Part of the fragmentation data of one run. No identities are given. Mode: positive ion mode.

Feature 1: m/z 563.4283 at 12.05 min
m/z | intensity
311.1457 | 15
312.1491 | 3
563.4264 | 100

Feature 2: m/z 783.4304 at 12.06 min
m/z | intensity
230.9920 | 1
270.9849 | 11
273.1792 | 10
274.1813 | 1
288.9956 | 2
307.2217 | 1
329.0266 | 5
453.2792 | 1
555.2189 | 100
556.2220 | 22
783.4277 | 42

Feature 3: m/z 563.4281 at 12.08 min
m/z | intensity
311.1456 | 13
312.1489 | 2
563.4264 | 100

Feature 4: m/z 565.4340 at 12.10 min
m/z | intensity
51.9703 | 2
67.0487 | 2
95.0854 | 2
142.9381 | 3
285.2052 | 11
306.2693 | 2
312.1508 | 6
329.2274 | 5
365.1683 | 6
380.9917 | 2
411.7935 | 2
474.4476 | 3
497.2833 | 4
565.4296 | 100

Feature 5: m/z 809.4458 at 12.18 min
m/z | intensity
70.8820 | 2
100.8959 | 1
128.0721 | 1
143.0697 | 1
162.1430 | 1
163.1624 | 1
185.0306 | 2
213.0137 | 1
230.9946 | 2
264.9643 | 2
270.9849 | 16
273.1790 | 7
288.9971 | 3
291.3330 | 1
299.1942 | 8
329.0274 | 8
358.8635 | 1
470.8141 | 1
489.9412 | 1
509.8983 | 1
555.2186 | 100
556.2210 | 5
581.2342 | 50
582.2337 | 3
732.2555 | 1
809.4409 | 66

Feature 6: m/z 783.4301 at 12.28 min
m/z | intensity
230.9936 | 1
270.9851 | 11
273.1793 | 9
274.1812 | 1
288.9949 | 2
307.2229 | 1
329.0266 | 6
453.2794 | 2
555.2192 | 100
556.2224 | 24
783.4269 | 47

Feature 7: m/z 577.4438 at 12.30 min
m/z | intensity
325.1613 | 16
326.1647 | 3
577.4420 | 100

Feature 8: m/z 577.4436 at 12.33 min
m/z | intensity
325.1611 | 15
326.1645 | 2
577.4417 | 100

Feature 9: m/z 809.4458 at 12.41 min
m/z | intensity
95.9732 | 4
122.0506 | 2
128.0119 | 2
150.1665 | 2
176.1383 | 2
226.2166 | 2
230.9948 | 3
235.1350 | 2
242.8666 | 2
270.9839 | 11
273.1792 | 4
275.1641 | 2
284.0726 | 2
285.2419 | 5
286.2450 | 4
299.1961 | 9
311.2572 | 4
312.2613 | 2
329.0274 | 7
337.2743 | 3
352.3174 | 2
553.1988 | 4
555.2195 | 100
581.2349 | 59
583.2468 | 4
809.4424 | 84

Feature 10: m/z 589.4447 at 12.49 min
m/z | intensity
309.1299 | 15
310.1329 | 1
589.4417 | 100

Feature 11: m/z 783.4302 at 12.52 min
m/z | intensity
230.9938 | 1
270.9849 | 11
273.1789 | 8
288.9981 | 2
307.2248 | 1
329.0266 | 5
453.2798 | 2
555.2189 | 100
556.2223 | 12
783.4266 | 46

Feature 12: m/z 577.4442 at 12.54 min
m/z | intensity
297.1298 | 14
298.1335 | 2
320.2246 | 1
338.2339 | 1
405.2223 | 1
577.4415 | 100

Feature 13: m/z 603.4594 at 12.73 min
m/z | intensity
321.2426 | 1
323.1456 | 14
603.4575 | 100

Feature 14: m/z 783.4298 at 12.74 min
m/z | intensity
122.9104 | 1
230.9919 | 1
267.9577 | 1
270.9847 | 10
273.1787 | 9
285.2420 | 10
286.2444 | 6
288.9938 | 2
311.2537 | 3
312.2589 | 3
329.0257 | 5
453.2762 | 2
522.4542 | 3
533.2353 | 1
555.2188 | 100
556.2120 | 2
783.4254 | 48

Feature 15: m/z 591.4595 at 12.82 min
m/z | intensity
311.1454 | 16
312.1487 | 2
591.4572 | 100

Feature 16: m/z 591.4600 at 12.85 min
m/z | intensity
311.1458 | 16
312.1492 | 2
591.4579 | 100

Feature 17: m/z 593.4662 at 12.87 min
m/z | intensity
54.9924 | 4
78.9975 | 4
82.9708 | 4
92.1163 | 5
197.0950 | 4
310.3079 | 18
327.0746 | 9
366.6595 | 5
385.7806 | 7
405.1486 | 5
421.2166 | 11
514.4532 | 5
521.9176 | 5
589.0618 | 5
593.4672 | 100

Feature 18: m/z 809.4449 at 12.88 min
m/z | intensity
74.8759 | 2
83.0767 | 1
93.9911 | 1
107.8706 | 1
112.9843 | 2
129.0659 | 2
162.8587 | 1
166.9904 | 2
175.1951 | 1
213.8368 | 1
221.2698 | 1
230.9928 | 3
234.9373 | 1
246.0164 | 1
270.9846 | 18
273.1790 | 8
299.1949 | 10
307.9322 | 2
329.0263 | 7
340.8108 | 2
525.8262 | 2
555.2189 | 100
556.2212 | 4
581.2337 | 79
582.2330 | 3
583.2554 | 3
809.4420 | 84

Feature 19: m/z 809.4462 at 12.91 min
m/z | intensity
57.8930 | 2
71.9422 | 2
94.9440 | 3
132.8430 | 2
134.1752 | 2
169.0880 | 2
179.1969 | 2
181.2351 | 3
202.9261 | 2
230.9917 | 3
270.9846 | 19
273.1793 | 7
288.9947 | 3
299.1956 | 10
319.8658 | 2
329.0247 | 9
555.2191 | 100
556.2197 | 2
581.2348 | 86
582.2379 | 4
626.2491 | 2
649.1703 | 2
809.4410 | 96

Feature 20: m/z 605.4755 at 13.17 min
m/z | intensity
325.1606 | 17
326.1640 | 2
605.4738 | 100

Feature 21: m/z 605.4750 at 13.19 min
m/z | intensity
325.1609 | 17
326.1645 | 2
605.4739 | 100

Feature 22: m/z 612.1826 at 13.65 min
m/z | intensity
91.0568 | 42
114.0728 | 12
149.0444 | 8
167.0548 | 29
168.0546 | 5
169.0512 | 6
221.0835 | 11
223.0811 | 5
239.0941 | 54
240.0949 | 18
241.0910 | 25
268.9771 | 9
269.9773 | 5
270.9746 | 5
285.0085 | 17
286.0092 | 9
287.0099 | 13
288.9852 | 5
299.0605 | 37
300.0611 | 18
301.0582 | 32
303.0189 | 12
304.0191 | 6
305.0184 | 10
344.9749 | 5
346.9727 | 9
355.0686 | 59
356.0693 | 37
357.0667 | 100
373.0785 | 12
374.0808 | 7
375.0771 | 18
417.0330 | 9
418.9938 | 5
419.9951 | 6
420.9916 | 19

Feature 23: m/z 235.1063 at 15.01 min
m/z | intensity
50.0778 | 1
106.9224 | 1
111.0530 | 17
132.8739 | 1
133.1000 | 1
135.0794 | 1
137.1202 | 1
140.8580 | 1
147.0791 | 1
147.1160 | 2
149.0949 | 1
151.0384 | 50
151.0747 | 1
161.0950 | 2
161.1321 | 1
161.1634 | 1
171.1153 | 1
175.0749 | 3
175.1113 | 3
179.0686 | 1
179.1062 | 9
189.0902 | 3
189.1256 | 2
191.1063 | 1
193.0848 | 2
193.1217 | 2
203.0329 | 1
207.1005 | 2
217.0841 | 3
217.1213 | 5
235.1045 | 100

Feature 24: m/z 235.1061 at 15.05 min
m/z | intensity
66.9289 | 1
100.0167 | 1
104.0708 | 1
111.0530 | 18
133.0998 | 2
146.0484 | 1
147.0798 | 1
147.1156 | 1
151.0384 | 50
151.0743 | 3
151.9855 | 1
161.0945 | 2
161.1307 | 1
165.0905 | 1
171.1154 | 1
175.0745 | 3
175.1105 | 3
175.1467 | 2
177.0908 | 1
179.0694 | 2
179.1057 | 10
189.0910 | 4
189.1260 | 3
193.0845 | 2
193.1212 | 2
197.8311 | 1
207.1004 | 4
207.1363 | 2
217.0844 | 3
217.1217 | 4
229.0722 | 1
235.1044 | 100

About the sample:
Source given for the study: environmental samples
MS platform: LTQ Orbitrap Elite
Preparation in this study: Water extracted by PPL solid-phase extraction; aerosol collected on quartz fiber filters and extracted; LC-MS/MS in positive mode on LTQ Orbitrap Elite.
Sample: method: LC-MS/MS positive mode, LTQ Orbitrap Elite; extract: PPL solid-phase extraction; material: seawater or river water; setting: surf zone; latitude and longitude as deposited: 32.87 N, 117.26 W
Title: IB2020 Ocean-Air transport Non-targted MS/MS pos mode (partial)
